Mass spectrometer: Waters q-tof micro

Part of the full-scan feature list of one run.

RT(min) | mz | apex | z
5.37 | 820.620 | 1.8e4 | 1
5.38 | 840.648 | 9.0e4 | 1
5.38 | 822.625 | 3.5e4 | 1
5.38 | 548.540 | 7.3e4 | 1
5.38 | 760.621 | 6.3e4 | 1
5.38 | 566.551 | 2.0e4 | 1
5.39 | 588.533 | 2.7e4 | 1
5.39 | 1154.078 | 1.3e4 | 1
5.41 | 823.608 | 1.6e4 | -
5.42 | 780.590 | 4.2e4 | 1
5.42 | 772.585 | 7.1e4 | 1
5.42 | 754.574 | 1.3e5 | 1
5.42 | 848.649 | 2.6e4 | 1
5.44 | 720.553 | 1.8e6 | 1
5.44 | 579.534 | 1.5e5 | 1
5.44 | 742.535 | 7.1e4 | 1
5.44 | 720.824 | 2.0e4 | -
5.45 | 811.668 | 1.5e4 | 1
5.47 | 746.569 | 1.1e6 | 1
5.47 | 824.647 | 5.4e4 | 1
5.47 | 866.663 | 3.3e4 | 1
5.47 | 776.614 | 3.0e4 | 1
5.47 | 605.549 | 6.7e4 | 1
5.47 | 768.551 | 5.5e4 | 1
5.48 | 475.413 | 2.6e4 | 1
5.48 | 548.504 | 1.4e4 | 1
5.49 | 804.598 | 2.5e4 | 1
5.50 | 798.627 | 5.3e4 | 1
5.51 | 822.635 | 1.8e4 | 1
5.51 | 756.591 | 1.8e4 | 1
5.52 | 780.589 | 1.7e5 | 1
5.52 | 828.648 | 4.9e4 | 1
5.53 | 802.631 | 1.2e5 | 1
5.54 | 824.623 | 2.7e4 | -
5.54 | 799.664 | 1.8e4 | -
5.54 | 840.648 | 1.2e5 | 1
5.54 | 746.583 | 7.2e4 | -
5.55 | 862.630 | 2.4e4 | 1
5.56 | 772.604 | 7.4e4 | 1
5.56 | 776.633 | 4.7e4 | -
5.56 | 777.622 | 2.1e4 | 1
5.56 | 568.566 | 1.5e4 | 1
5.57 | 754.574 | 1.6e4 | 1
5.58 | 850.665 | 2.6e4 | 1
5.60 | 824.646 | 5.6e4 | 1
5.61 | 774.635 | 3.2e5 | -
5.61 | 782.602 | 2.4e4 | 1
5.61 | 797.621 | 2.1e4 | -
5.62 | 770.602 | 9.1e4 | 1
5.62 | 748.620 | 8.1e5 | 1
5.63 | 786.583 | 2.4e4 | 1
5.63 | 775.639 | 1.5e5 | -
5.64 | 796.618 | 4.2e4 | -
5.65 | 806.605 | 1.5e4 | 1
5.66 | 780.589 | 3.4e4 | 1
5.68 | 798.601 | 7.3e4 | 1
5.68 | 800.649 | 7.1e4 | 1
5.68 | 730.574 | 5.6e4 | 1
5.68 | 667.526 | 5.3e4 | 1
5.68 | 662.571 | 3.9e4 | 1
5.68 | 683.500 | 3.2e4 | 1
5.69 | 760.585 | 2.1e4 | 1
5.72 | 643.526 | 4.3e4 | 1
5.72 | 659.500 | 2.1e4 | 1
5.72 | 704.557 | 1.4e4 | 1
5.72 | 633.485 | 4.0e4 | -
5.72 | 638.572 | 3.4e4 | -
5.72 | 640.585 | 1.3e4 | 1
5.72 | 586.541 | 1.3e4 | 1
5.73 | 617.511 | 9.4e4 | 1
5.73 | 313.274 | 6.0e4 | 1
5.73 | 612.556 | 5.9e4 | 1
5.73 | 339.290 | 5.2e4 | 1
5.73 | 577.519 | 3.8e4 | 1
5.73 | 892.679 | 3.2e4 | 1
5.73 | 591.496 | 3.1e4 | 1
5.73 | 551.503 | 1.7e4 | 1
5.73 | 634.488 | 1.7e4 | -
5.73 | 639.574 | 1.6e4 | -
5.73 | 603.534 | 1.3e4 | -
5.75 | 816.647 | 3.2e5 | 1
5.75 | 756.590 | 1.3e4 | 1
5.75 | 838.629 | 4.5e4 | 1
5.76 | 826.667 | 3.6e4 | 1
5.76 | 732.585 | 1.4e4 | 1
5.76 | 842.662 | 1.7e5 | 1
5.76 | 864.645 | 2.7e4 | 1
5.78 | 813.684 | 2.2e5 | 1
5.78 | 835.666 | 4.5e4 | 1
5.79 | 790.631 | 1.7e5 | 1
5.79 | 812.614 | 2.8e4 | -
5.80 | 868.679 | 3.5e4 | 1
5.83 | 642.579 | 2.8e4 | 1
5.83 | 658.554 | 1.4e4 | -
5.83 | 602.587 | 2.9e4 | 1
5.83 | 788.662 | 2.4e4 | 1
5.84 | 787.669 | 2.5e4 | -
5.84 | 620.598 | 1.4e4 | 1
5.85 | 850.637 | 1.7e4 | 1
5.86 | 894.695 | 1.3e4 | 1
5.86 | 628.602 | 8.9e4 | 1
5.86 | 704.666 | 3.4e4 | 1
5.86 | 668.595 | 7.1e4 | 1
5.86 | 646.613 | 4.8e4 | 1
5.87 | 684.569 | 3.3e4 | 1
5.89 | 800.617 | 3.0e4 | 1
5.89 | 576.572 | 2.6e4 | 1
5.89 | 616.565 | 1.6e4 | 1
5.89 | 876.685 | 1.8e4 | 1
5.90 | 642.580 | 1.7e4 | 1
5.90 | 620.598 | 1.2e4 | -
5.91 | 782.606 | 2.6e4 | 1
5.91 | 602.587 | 2.4e4 | 1
5.91 | 774.602 | 2.1e4 | -
5.91 | 832.664 | 8.5e4 | 1
5.91 | 810.681 | 8.4e4 | 1
5.91 | 792.672 | 3.9e4 | 1
5.91 | 848.639 | 2.2e4 | 1
5.92 | 748.586 | 2.7e4 | 1
5.96 | 806.648 | 2.8e4 | 1
5.96 | 815.699 | 1.7e4 | 1
5.97 | 784.665 | 2.1e4 | 1
5.98 | 628.603 | 4.1e4 | 1
5.98 | 646.614 | 2.6e4 | 1
5.98 | 704.667 | 2.3e4 | 1
5.98 | 669.598 | 2.1e4 | 1
5.99 | 684.570 | 2.2e4 | 1
6.06 | 852.683 | 3.5e4 | 1
6.06 | 656.596 | 3.1e4 | 1
6.07 | 616.604 | 4.3e4 | 1
6.07 | 672.570 | 2.1e4 | 1
6.07 | 634.614 | 2.1e4 | 1
6.07 | 692.666 | 1.9e4 | 1
6.08 | 822.674 | 1.7e4 | 1
6.08 | 828.685 | 1.6e4 | 1
6.09 | 802.670 | 6.1e4 | 1
6.09 | 776.653 | 5.0e4 | 1
6.09 | 647.459 | 7.5e5 | 1
6.16 | 920.711 | 1.8e4 | 1
6.18 | 844.680 | 9.2e4 | 1
6.18 | 870.696 | 1.1e5 | 1
6.19 | 846.687 | 1.5e4 | -
6.19 | 892.680 | 1.4e4 | 1
6.19 | 896.710 | 2.2e4 | 1
6.20 | 645.544 | 3.0e4 | 1
6.20 | 661.517 | 2.3e4 | 1
6.20 | 640.588 | 1.8e4 | 1
6.20 | 619.528 | 1.7e4 | 1
6.20 | 635.502 | 1.3e4 | 1
6.20 | 894.694 | 1.4e4 | 1
6.24 | 818.664 | 2.3e6 | 1
6.24 | 818.955 | 4.2e4 | 1
6.24 | 819.123 | 1.6e4 | 1
6.24 | 840.646 | 2.0e5 | 1
6.24 | 856.620 | 3.3e4 | 1
6.24 | 908.634 | 3.2e4 | 1
6.25 | 876.717 | 1.4e4 | -
6.28 | 815.702 | 5.8e4 | 1
6.29 | 630.619 | 1.1e6 | 1
6.29 | 648.629 | 5.7e5 | 1
6.29 | 706.682 | 7.1e4 | -
6.29 | 686.585 | 4.0e4 | 1
6.29 | 670.611 | 1.6e5 | 1
6.29 | 692.666 | 1.9e4 | -
6.30 | 707.686 | 3.6e4 | 1
6.30 | 828.649 | 2.5e4 | 1
6.34 | 604.603 | 1.5e5 | 1
6.34 | 622.614 | 7.0e4 | 1
6.34 | 644.596 | 5.8e4 | 1
6.34 | 680.667 | 3.5e4 | 1
6.34 | 660.570 | 2.0e4 | 1
6.35 | 802.634 | 1.8e4 | 1
6.39 | 834.681 | 4.6e4 | 1
6.39 | 812.699 | 4.3e4 | 1
6.39 | 794.689 | 2.2e4 | 1
6.40 | 850.656 | 1.3e4 | 1
6.44 | 708.698 | 1.6e4 | 1
6.44 | 650.645 | 7.4e4 | 1
6.44 | 672.627 | 4.5e4 | 1
6.44 | 688.601 | 2.2e4 | 1
6.47 | 648.629 | 1.3e4 | 1
6.47 | 670.612 | 2.0e4 | 1
6.47 | 630.619 | 1.7e4 | 1
6.49 | 624.630 | 1.5e4 | 1
6.50 | 804.685 | 2.1e4 | 1
6.50 | 830.701 | 1.9e4 | 1
6.50 | 684.627 | 1.4e4 | 1
6.55 | 618.619 | 4.0e4 | 1
6.55 | 658.611 | 4.0e4 | 1
6.55 | 636.630 | 2.2e4 | 1
6.56 | 674.585 | 2.0e4 | 1
6.56 | 694.683 | 1.5e4 | 1
6.57 | 872.711 | 6.6e4 | 1
6.58 | 898.727 | 5.5e4 | 1
6.60 | 922.726 | 1.3e4 | 1
6.62 | 846.695 | 5.3e4 | 1
6.67 | 976.775 | 1.4e4 | 1
6.69 | 698.643 | 2.2e4 | 1
6.70 | 658.649 | 1.7e4 | 1
6.73 | 1002.790 | 1.8e4 | 1
6.75 | 830.665 | 2.8e4 | 1
6.75 | 1028.806 | 1.9e4 | 1
6.75 | 632.634 | 4.1e5 | 1
6.75 | 650.645 | 2.4e5 | 1
6.75 | 672.627 | 1.2e5 | 1
6.75 | 708.698 | 7.2e4 | 1
6.75 | 694.683 | 1.7e4 | 1
6.75 | 688.601 | 3.3e4 | 1
6.84 | 703.586 | 2.0e5 | 1
6.84 | 467.410 | 1.2e5 | 1
6.84 | 698.631 | 1.8e6 | 1
6.84 | 719.560 | 1.5e5 | 1
6.84 | 739.658 | 4.8e4 | 1
6.84 | 698.898 | 1.5e4 | -
6.85 | 726.661 | 1.1e5 | 1
6.85 | 725.642 | 1.8e4 | -
6.89 | 652.662 | 3.5e4 | 1
6.89 | 674.643 | 1.5e4 | 1
6.90 | 882.735 | 1.7e4 | 1
6.90 | 903.665 | 1.2e4 | 1
6.93 | 926.759 | 3.5e4 | 1
6.97 | 978.790 | 1.3e4 | 1
6.99 | 874.727 | 6.1e4 | 1
6.99 | 900.743 | 5.1e4 | 1
7.00 | 1004.805 | 2.2e4 | 1
7.01 | 1030.821 | 2.3e4 | 1
7.04 | 764.678 | 1.7e4 | 1
7.05 | 743.617 | 1.4e4 | 1
7.05 | 759.591 | 1.9e4 | 1
7.05 | 738.662 | 2.7e4 | 1
7.10 | 871.638 | 1.5e4 | 1
7.10 | 850.708 | 1.3e4 | 1
7.12 | 700.658 | 1.6e4 | 1
7.12 | 660.664 | 1.4e4 | 1
7.20 | 907.730 | 1.8e4 | -
7.20 | 880.718 | 9.8e4 | 1
7.20 | 885.674 | 8.0e4 | 1
7.20 | 921.746 | 5.1e4 | 1
7.20 | 863.691 | 4.9e4 | 1
7.20 | 197.081 | 4.6e4 | 1
7.20 | 908.746 | 4.5e4 | 1
7.20 | 901.648 | 3.5e4 | 1
7.23 | 367.336 | 5.1e4 | 1
7.27 | 928.773 | 6.9e4 | 1
7.27 | 954.789 | 5.8e4 | 1
7.27 | 980.805 | 2.3e4 | 1
7.27 | 854.679 | 2.7e4 | 1
7.27 | 832.697 | 1.6e5 | 1
7.28 | 1006.820 | 2.2e4 | 1
7.28 | 870.653 | 1.6e4 | 1
7.29 | 1032.837 | 1.5e4 | -
7.32 | 902.758 | 3.2e4 | 1
7.37 | 792.708 | 1.8e4 | 1
7.37 | 771.647 | 1.5e4 | -
7.37 | 766.692 | 3.4e4 | 1
7.37 | 787.622 | 1.7e4 | 1
7.39 | 740.677 | 1.5e4 | -
7.42 | 575.504 | 2.0e4 | 1
7.45 | 920.772 | 1.8e4 | 1
7.46 | 894.756 | 2.0e4 | 1
7.50 | 946.788 | 1.8e4 | 1
7.55 | 1008.837 | 1.4e4 | 1
7.55 | 982.821 | 3.9e4 | 1
7.56 | 956.805 | 4.6e4 | 1
7.56 | 846.716 | 1.4e4 | 1
7.59 | 586.556 | 6.0e4 | 1
7.59 | 1157.089 | 1.9e4 | -
7.59 | 259.242 | 1.5e4 | 1
7.59 | 369.353 | 1.4e6 | 1
7.59 | 1160.035 | 6.6e4 | 1
7.59 | 161.133 | 5.1e4 | 1
7.59 | 147.118 | 2.9e4 | 1
7.59 | 243.211 | 2.8e4 | 1
7.59 | 135.117 | 2.6e4 | 1
7.59 | 591.512 | 2.6e4 | 1
7.59 | 175.149 | 2.5e4 | 1
7.59 | 1138.055 | 2.3e4 | 1
7.59 | 149.133 | 2.0e4 | 1
7.59 | 189.164 | 1.9e4 | 1
7.59 | 233.227 | 1.8e4 | 1
7.59 | 257.227 | 1.8e4 | 1
7.59 | 203.180 | 1.7e4 | 1
7.59 | 937.874 | 1.4e4 | 1
7.59 | 287.274 | 1.4e4 | 1
7.59 | 870.756 | 1.4e4 | -
7.59 | 219.211 | 1.3e4 | 1
7.61 | 1155.080 | 5.0e4 | 1
7.62 | 714.620 | 2.4e4 | 1
7.64 | 896.771 | 2.2e4 | 1
7.67 | 820.739 | 7.0e4 | 1
7.68 | 794.723 | 7.5e4 | 1
7.68 | 799.679 | 1.9e4 | 1
7.69 | 768.708 | 3.5e4 | 1
7.70 | 846.755 | 7.1e4 | 1
7.70 | 851.711 | 2.1e4 | 1
7.71 | 974.818 | 2.1e4 | -
7.71 | 825.695 | 1.8e4 | 1
7.72 | 975.821 | 1.6e4 | -
7.74 | 948.803 | 5.4e4 | 1
7.74 | 877.727 | 1.7e4 | 1
7.74 | 872.771 | 5.5e4 | 1
7.74 | 953.759 | 1.7e4 | -
7.75 | 922.787 | 8.1e4 | 1
7.75 | 943.717 | 1.4e4 | 1
7.75 | 963.814 | 1.3e4 | 1
7.75 | 927.744 | 2.5e4 | 1
7.76 | 896.771 | 3.3e4 | 1
7.78 | 716.635 | 3.3e4 | 1
7.79 | 369.352 | 1.2e5 | 1
7.79 | 690.619 | 1.7e4 | 1
7.80 | 695.574 | 1.3e4 | 1
7.81 | 834.756 | 1.7e4 | 1
7.83 | 955.774 | 1.7e4 | -
7.83 | 808.740 | 1.2e4 | 1
7.83 | 950.818 | 5.4e4 | -
7.84 | 1010.853 | 5.7e4 | 1
7.84 | 951.821 | 4.0e4 | -
7.85 | 984.837 | 8.8e4 | 1
7.85 | 929.759 | 3.8e4 | 1
7.85 | 860.772 | 1.4e4 | -
7.85 | 945.733 | 2.7e4 | 1
7.85 | 965.830 | 2.0e4 | 1
7.86 | 924.803 | 1.2e5 | 1
7.87 | 926.811 | 3.7e4 | -
7.88 | 903.743 | 3.8e4 | 1
7.88 | 919.717 | 2.6e4 | 1
7.88 | 898.786 | 1.2e5 | 1
7.89 | 939.815 | 2.0e4 | 1
7.90 | 872.770 | 4.3e4 | 1
7.90 | 877.725 | 1.4e4 | 1
7.91 | 1002.848 | 1.3e4 | 1
7.92 | 976.834 | 2.1e4 | 1
7.95 | 889.798 | 2.8e4 | 1
7.95 | 869.700 | 1.9e4 | 1
7.95 | 848.771 | 3.2e5 | 1
7.95 | 853.726 | 6.2e4 | 1
7.95 | 877.800 | 2.0e4 | -
7.96 | 827.711 | 4.4e4 | 1
7.97 | 822.755 | 2.5e5 | 1
7.97 | 902.810 | 4.3e4 | -
7.97 | 843.685 | 1.4e4 | 1
7.98 | 874.786 | 2.7e5 | 1
7.98 | 879.741 | 5.3e4 | 1
7.98 | 796.739 | 7.6e4 | 1
7.98 | 915.813 | 2.4e4 | 1
7.98 | 801.694 | 1.5e4 | 1
7.99 | 895.715 | 2.2e4 | 1
8.00 | 692.633 | 1.9e4 | 1
8.01 | 900.802 | 1.3e5 | 1
8.02 | 905.758 | 3.2e4 | 1
8.02 | 941.828 | 1.8e4 | 1
8.02 | 921.731 | 1.6e4 | 1
8.04 | 924.802 | 3.0e4 | 1
8.05 | 369.352 | 9.1e4 | 1
8.05 | 718.650 | 4.2e4 | 1
8.05 | 952.832 | 8.6e4 | 1
8.05 | 957.789 | 2.3e4 | 1
8.07 | 926.817 | 1.4e5 | 1
8.07 | 931.773 | 4.0e4 | 1
8.07 | 947.746 | 2.2e4 | 1
8.07 | 967.844 | 2.0e4 | 1
8.08 | 888.802 | 2.9e4 | -
8.08 | 867.742 | 1.5e4 | 1
8.09 | 862.786 | 5.0e4 | 1
8.09 | 978.849 | 2.9e4 | 1
8.10 | 836.770 | 3.6e4 | 1
8.10 | 1038.882 | 1.7e4 | 1
8.10 | 1012.867 | 2.3e4 | 1
8.11 | 973.762 | 1.4e4 | 1
8.16 | 914.816 | 1.7e4 | -
8.18 | 923.746 | 3.1e4 | 1
8.18 | 907.773 | 4.9e4 | 1
8.18 | 943.844 | 3.1e4 | 1
8.20 | 902.817 | 3.4e5 | 1
8.20 | 910.818 | 1.4e4 | 1
8.20 | 917.828 | 5.4e4 | 1
8.20 | 897.732 | 4.5e4 | 1
8.21 | 876.801 | 7.7e5 | 1
8.21 | 881.757 | 7.9e4 | 1
8.21 | 930.842 | 3.5e4 | -
8.22 | 906.838 | 1.4e4 | -
8.23 | 850.786 | 6.9e5 | 1
8.23 | 891.813 | 4.3e4 | 1
8.23 | 884.802 | 1.5e4 | 1
8.23 | 871.716 | 3.2e4 | 1
8.23 | 855.741 | 8.5e4 | 1
8.24 | 824.770 | 3.0e5 | 1
8.25 | 829.725 | 4.7e4 | 1
8.26 | 668.633 | 2.2e4 | 1
8.27 | 673.589 | 1.5e4 | 1
8.27 | 369.352 | 2.2e5 | 1
8.28 | 928.833 | 9.3e4 | 1
8.29 | 980.864 | 2.9e4 | 1
8.29 | 933.790 | 1.7e4 | 1
8.30 | 954.849 | 7.1e4 | 1
8.31 | 916.833 | 2.7e4 | -
8.31 | 959.806 | 1.9e4 | 1
8.31 | 720.667 | 1.4e4 | -
8.32 | 890.818 | 4.8e4 | -
8.33 | 895.774 | 1.5e4 | 1
